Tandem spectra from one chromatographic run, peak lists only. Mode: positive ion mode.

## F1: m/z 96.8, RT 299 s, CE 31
strong (over 20%): 55.1; 69.2 | weak (up to 20%): 67.1; 68.2; 79.2; 97.1

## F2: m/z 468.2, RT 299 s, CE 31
strong (over 20%): 383.3; 450.4; 451.1 | weak (up to 20%): 392.2; 393.2; 394.3; 407.3; 411.2; 421.1; 423.2; 424.4; 432.5; 435.3; 437.3; 439.2; 449.3; 452.3; 458.7

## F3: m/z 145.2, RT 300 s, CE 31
strong (over 20%): 85.1; 127.1 | weak (up to 20%): 86.1; 99.1; 103.1

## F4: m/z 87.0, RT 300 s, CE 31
strong (over 20%): 55.1; 69.1 | weak (up to 20%): 57.1

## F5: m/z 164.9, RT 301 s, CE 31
strong (over 20%): 133.1 | weak (up to 20%): 132.1; 134.0

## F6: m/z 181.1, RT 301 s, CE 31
strong (over 20%): 133.2; 134.1 | weak (up to 20%): 132.2; 135.1; 149.0; 160.9; 162.1; 163.1

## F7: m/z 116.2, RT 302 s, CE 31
strong (over 20%): 70.1 | weak (up to 20%): 84.1

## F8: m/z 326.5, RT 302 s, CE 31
strong (over 20%): 186.2; 326.5 | weak (up to 20%): 184.3; 187.3; 250.2; 251.1; 281.2; 293.3; 294.3; 295.2; 299.2; 307.2; 308.4; 309.2

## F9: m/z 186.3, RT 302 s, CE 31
strong (over 20%): 110.1; 126.2; 145.2; 153.1; 167.1; 168.2; 169.1 | weak (up to 20%): 111.1; 116.2; 130.2; 131.2; 139.1; 140.1; 143.1; 144.2; 154.0; 157.2; 159.2

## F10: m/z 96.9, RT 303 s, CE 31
strong (over 20%): 55.2; 69.1 | weak (up to 20%): 67.2; 79.2; 97.2

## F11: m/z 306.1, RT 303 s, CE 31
strong (over 20%): 259.2; 261.0; 271.2; 273.0; 275.1; 276.9; 287.2; 288.2; 289.1 | weak (up to 20%): 121.1; 207.3; 245.0; 247.2; 260.0; 263.1; 278.0; 291.1; 306.5

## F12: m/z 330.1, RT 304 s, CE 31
strong (over 20%): 295.1 | weak (up to 20%): 297.0; 311.1; 312.3; 313.1; 330.4

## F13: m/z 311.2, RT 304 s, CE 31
strong (over 20%): 167.2; 279.2; 292.4; 293.3 | weak (up to 20%): 177.1; 198.0; 237.0; 250.7; 251.5; 265.1; 267.0; 268.2; 274.5; 278.3; 280.0; 294.3; 296.5; 311.3

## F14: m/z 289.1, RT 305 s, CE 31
strong (over 20%): 270.2; 271.2 | weak (up to 20%): 100.2; 118.2; 144.3; 145.2; 216.4; 242.1; 243.2; 244.0; 245.0; 246.2; 256.2; 257.0; 261.1

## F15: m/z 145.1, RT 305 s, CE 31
strong (over 20%): 85.1; 127.0 | weak (up to 20%): 73.1; 84.0; 86.2; 98.2; 99.1; 100.0; 101.0; 103.2; 113.3; 116.2; 125.9; 128.1

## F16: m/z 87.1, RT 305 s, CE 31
strong (over 20%): 55.1; 69.1 | weak (up to 20%): 57.2; 59.1; 87.3

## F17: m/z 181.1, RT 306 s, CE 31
strong (over 20%): 133.2; 134.1; 135.2 | weak (up to 20%): 116.1; 132.3; 148.2; 149.1; 160.9; 162.0; 163.1

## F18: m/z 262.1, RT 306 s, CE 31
strong (over 20%): 201.1; 205.3; 215.0; 217.2; 219.1; 229.1; 230.0; 233.1; 243.1; 244.2; 245.1; 262.3 | weak (up to 20%): 187.2; 203.2; 216.0; 234.0; 235.0; 248.1

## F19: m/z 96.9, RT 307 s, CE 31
strong (over 20%): 55.1; 68.2; 69.1

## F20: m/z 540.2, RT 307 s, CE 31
strong (over 20%): 365.6; 505.5; 507.4; 521.4; 522.6; 523.5; 530.9 | weak (up to 20%): 377.2; 394.7; 447.3; 466.5; 467.3; 480.1; 492.9; 495.1; 496.5; 503.0; 508.4

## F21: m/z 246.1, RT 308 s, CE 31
strong (over 20%): 227.1; 228.2; 229.1 | weak (up to 20%): 84.2; 156.1; 189.2; 199.1; 200.1; 201.0; 202.1; 203.1; 211.2; 213.2; 214.3; 215.1; 217.0; 218.2; 219.1

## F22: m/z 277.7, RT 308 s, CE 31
strong (over 20%): 201.1; 219.0; 235.1; 241.2; 245.1; 259.2; 260.1 | weak (up to 20%): 202.3; 217.1; 220.2; 221.2; 231.1; 232.1; 234.2; 242.2; 249.1; 250.1; 262.9

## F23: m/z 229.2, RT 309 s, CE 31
strong (over 20%): 154.3; 155.1 | weak (up to 20%): 109.2; 173.0

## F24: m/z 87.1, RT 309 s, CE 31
strong (over 20%): 55.1; 69.2 | weak (up to 20%): 57.2

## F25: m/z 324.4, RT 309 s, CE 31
strong (over 20%): 100.2; 287.3; 305.4; 306.3 | weak (up to 20%): 113.2; 207.3; 221.2; 235.3; 243.3; 244.2; 259.3; 261.3; 262.3; 280.3; 286.4; 288.4; 304.6; 307.4

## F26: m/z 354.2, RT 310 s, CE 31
strong (over 20%): 103.1; 175.1; 336.7 | weak (up to 20%): 174.2

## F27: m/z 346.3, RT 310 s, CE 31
strong (over 20%): 297.1; 313.0; 315.0; 327.2; 328.4; 329.2 | weak (up to 20%): 190.9; 241.5; 257.0; 287.3; 289.2; 295.8; 310.3; 311.3; 314.0; 317.6; 330.3; 331.7

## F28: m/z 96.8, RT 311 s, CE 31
strong (over 20%): 55.2; 69.1; 79.2

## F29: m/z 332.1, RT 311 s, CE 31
strong (over 20%): 297.1

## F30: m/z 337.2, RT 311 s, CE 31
strong (over 20%): 263.3; 319.1 | weak (up to 20%): 168.3; 185.0; 187.2; 192.9; 209.2; 267.5; 287.1; 289.9; 291.1; 304.4; 305.2; 307.2; 309.0; 320.1; 322.8; 337.4

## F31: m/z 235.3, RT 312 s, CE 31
strong (over 20%): 179.1 | weak (up to 20%): 123.0; 180.2

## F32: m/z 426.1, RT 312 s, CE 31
strong (over 20%): 373.2 | weak (up to 20%): 355.2; 390.9

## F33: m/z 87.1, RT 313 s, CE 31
strong (over 20%): 55.1; 69.1 | weak (up to 20%): 57.1; 87.2

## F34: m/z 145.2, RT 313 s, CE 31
strong (over 20%): 85.1; 127.1 | weak (up to 20%): 86.2; 99.1; 103.1

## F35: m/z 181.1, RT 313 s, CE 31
strong (over 20%): 133.2; 134.1; 135.1 | weak (up to 20%): 116.1; 132.2; 149.0; 161.0; 162.0; 163.1

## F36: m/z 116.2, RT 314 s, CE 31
strong (over 20%): 70.1 | weak (up to 20%): 84.0

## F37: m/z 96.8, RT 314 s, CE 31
strong (over 20%): 55.2; 69.0 | weak (up to 20%): 79.3; 97.2

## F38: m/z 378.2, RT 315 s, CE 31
strong (over 20%): 145.2; 289.1; 360.9 | weak (up to 20%): 144.6; 215.9; 216.7; 288.5

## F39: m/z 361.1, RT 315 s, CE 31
strong (over 20%): 314.9; 328.2; 329.0; 342.2; 343.2; 361.2 | weak (up to 20%): 279.1; 304.0; 305.2; 312.0; 316.1; 317.2; 318.2; 319.1; 331.0; 333.1; 337.8; 340.4

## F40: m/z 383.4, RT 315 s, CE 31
strong (over 20%): 293.1; 365.0; 383.3 | weak (up to 20%): 220.8; 274.4; 291.2; 292.2; 309.6; 311.0; 313.3; 322.9; 327.4; 337.3; 340.1; 351.3; 355.1; 366.2; 373.7

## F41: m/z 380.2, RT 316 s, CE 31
strong (over 20%): 290.0; 362.0 | weak (up to 20%): 145.0; 146.0; 216.2; 216.9; 217.8; 289.1; 361.4; 363.2

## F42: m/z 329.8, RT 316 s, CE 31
strong (over 20%): 244.1; 253.2; 268.3; 269.1; 273.3; 284.6; 285.2; 287.2; 297.1; 298.7; 299.4; 301.3; 303.0; 311.3; 312.1; 313.1; 314.5; 315.4

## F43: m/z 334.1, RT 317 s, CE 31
strong (over 20%): 299.2; 301.1; 302.9; 315.1; 316.2; 317.2 | weak (up to 20%): 191.1; 222.6; 273.1; 275.2; 276.7; 279.2; 287.3; 297.2; 305.1; 319.1; 321.2; 334.4

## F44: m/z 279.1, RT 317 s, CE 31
strong (over 20%): 149.1; 204.8 | weak (up to 20%): 219.2

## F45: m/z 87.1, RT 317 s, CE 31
strong (over 20%): 55.1; 69.2 | weak (up to 20%): 57.2; 59.1

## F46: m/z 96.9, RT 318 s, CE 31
strong (over 20%): 55.3; 69.1 | weak (up to 20%): 67.3; 79.2

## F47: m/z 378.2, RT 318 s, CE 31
strong (over 20%): 144.9; 289.1; 360.9 | weak (up to 20%): 215.8; 216.7; 288.5; 360.3

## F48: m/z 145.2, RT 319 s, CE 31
strong (over 20%): 85.1; 127.1 | weak (up to 20%): 86.1; 99.2; 103.1

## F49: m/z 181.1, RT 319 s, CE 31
strong (over 20%): 133.2; 134.1; 135.1 | weak (up to 20%): 116.1; 132.3; 149.1; 160.9; 162.1; 163.1

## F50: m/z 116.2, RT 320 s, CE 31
strong (over 20%): 70.1 | weak (up to 20%): 84.1

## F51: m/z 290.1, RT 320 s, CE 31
strong (over 20%): 273.1 | weak (up to 20%): 215.0; 226.9; 229.1; 231.2; 232.6; 243.0; 245.2; 247.1; 255.1; 257.1; 258.1; 259.2; 261.1; 271.2; 272.3

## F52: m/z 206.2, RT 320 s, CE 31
strong (over 20%): 191.2

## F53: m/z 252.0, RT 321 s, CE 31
strong (over 20%): 223.0; 233.1 | weak (up to 20%): 154.3; 157.2; 177.1; 180.1; 191.0; 193.2; 204.5; 205.1; 207.1; 209.2; 215.3; 220.1; 224.1; 225.0; 234.2

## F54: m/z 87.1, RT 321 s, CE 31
strong (over 20%): 55.1; 69.1 | weak (up to 20%): 57.1; 59.1

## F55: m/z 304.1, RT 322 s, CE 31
strong (over 20%): 229.1; 271.0; 272.1; 273.1; 275.1; 285.1; 286.1; 286.9 | weak (up to 20%): 191.1; 218.3; 243.1; 245.1; 247.2; 257.1; 259.1; 261.2; 276.4; 289.2

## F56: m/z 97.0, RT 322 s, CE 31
strong (over 20%): 55.1; 69.2; 79.3 | weak (up to 20%): 68.2; 97.1

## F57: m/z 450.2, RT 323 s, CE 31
strong (over 20%): 288.9; 432.9 | weak (up to 20%): 144.3; 145.1; 216.8; 360.9

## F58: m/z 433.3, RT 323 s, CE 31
strong (over 20%): 144.9; 216.7; 221.6; 288.8; 358.0; 360.4; 371.5; 372.8; 373.9; 377.1; 386.8; 390.7; 405.3; 406.3; 414.4; 415.4; 419.6; 424.3

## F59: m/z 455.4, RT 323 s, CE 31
strong (over 20%): 223.1; 291.6; 383.4; 423.2; 436.7; 437.4; 438.3; 446.2; 455.2 | weak (up to 20%): 218.7; 290.5; 318.5; 384.2; 432.3

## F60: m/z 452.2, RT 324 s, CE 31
strong (over 20%): 289.9; 434.0 | weak (up to 20%): 144.9; 146.0; 216.5; 217.7; 288.9; 360.9; 362.0; 433.3; 435.0

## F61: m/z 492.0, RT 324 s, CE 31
strong (over 20%): 381.4; 427.0; 431.2; 433.2; 459.1; 472.6; 473.3; 474.4 | weak (up to 20%): 432.1; 444.3; 446.4; 453.7; 458.4; 460.1; 471.2; 475.2; 481.7; 483.2

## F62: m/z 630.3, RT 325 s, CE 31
strong (over 20%): 341.3; 583.1; 597.4; 611.3; 612.3; 613.1; 613.8; 619.7 | weak (up to 20%): 232.2; 342.4; 366.0; 425.2; 472.0; 569.0; 585.6; 587.2; 598.5; 603.3

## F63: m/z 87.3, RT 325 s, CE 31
strong (over 20%): 55.1; 69.1 | weak (up to 20%): 57.1; 87.1

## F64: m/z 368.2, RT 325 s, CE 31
strong (over 20%): 259.3; 282.2; 312.3; 321.1; 331.1; 335.1; 336.1; 337.1; 339.2; 349.2; 350.3; 351.2 | weak (up to 20%): 223.2; 269.0; 293.3; 306.3; 307.3; 353.4

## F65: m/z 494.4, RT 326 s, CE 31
strong (over 20%): 184.1; 476.3

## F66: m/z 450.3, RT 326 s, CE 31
strong (over 20%): 289.0; 432.9 | weak (up to 20%): 144.9; 215.6; 216.7; 288.3; 360.4; 361.1

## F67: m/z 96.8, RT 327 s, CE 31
strong (over 20%): 55.1; 69.4; 79.1 | weak (up to 20%): 68.5; 97.1

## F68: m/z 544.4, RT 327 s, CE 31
strong (over 20%): 184.1; 526.4

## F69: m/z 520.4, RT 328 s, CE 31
strong (over 20%): 184.1; 502.4 | weak (up to 20%): 391.2; 503.4

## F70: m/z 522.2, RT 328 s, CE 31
strong (over 20%): 289.0; 504.9 | weak (up to 20%): 215.8; 216.7; 288.4; 361.0; 432.0; 432.9; 503.3

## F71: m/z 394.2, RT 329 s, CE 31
strong (over 20%): 267.2; 285.2; 377.4 | weak (up to 20%): 159.2; 161.2; 163.1; 183.1; 187.3; 189.2; 201.2; 203.3; 253.2; 257.4; 269.4; 308.2; 359.4; 375.4; 376.6

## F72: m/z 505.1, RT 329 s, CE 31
strong (over 20%): 225.1; 253.2; 265.0; 272.9; 313.4; 315.8; 363.4; 370.8; 435.3; 443.0; 444.9; 447.2; 459.3; 460.4; 473.2; 486.6; 487.5; 505.5

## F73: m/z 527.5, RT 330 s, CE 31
strong (over 20%): 509.1; 527.4 | weak (up to 20%): 217.4; 287.3; 289.8; 292.1; 334.2; 361.1; 364.2; 436.8; 471.4; 483.4; 497.9; 499.4; 508.1; 510.1; 512.0; 515.2

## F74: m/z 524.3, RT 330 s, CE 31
strong (over 20%): 289.9; 505.9 | weak (up to 20%): 216.8; 217.9; 288.9; 361.0; 362.0; 433.1; 434.0; 507.1

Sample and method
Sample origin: Rattus norvegicus
MS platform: Thermo Q Exactive Orbitrap
Method: positive mode, reversed phase C18-PFP
Material: brain tissue
This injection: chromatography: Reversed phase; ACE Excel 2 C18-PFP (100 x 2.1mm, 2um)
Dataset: Cocaine administration and withdrawal
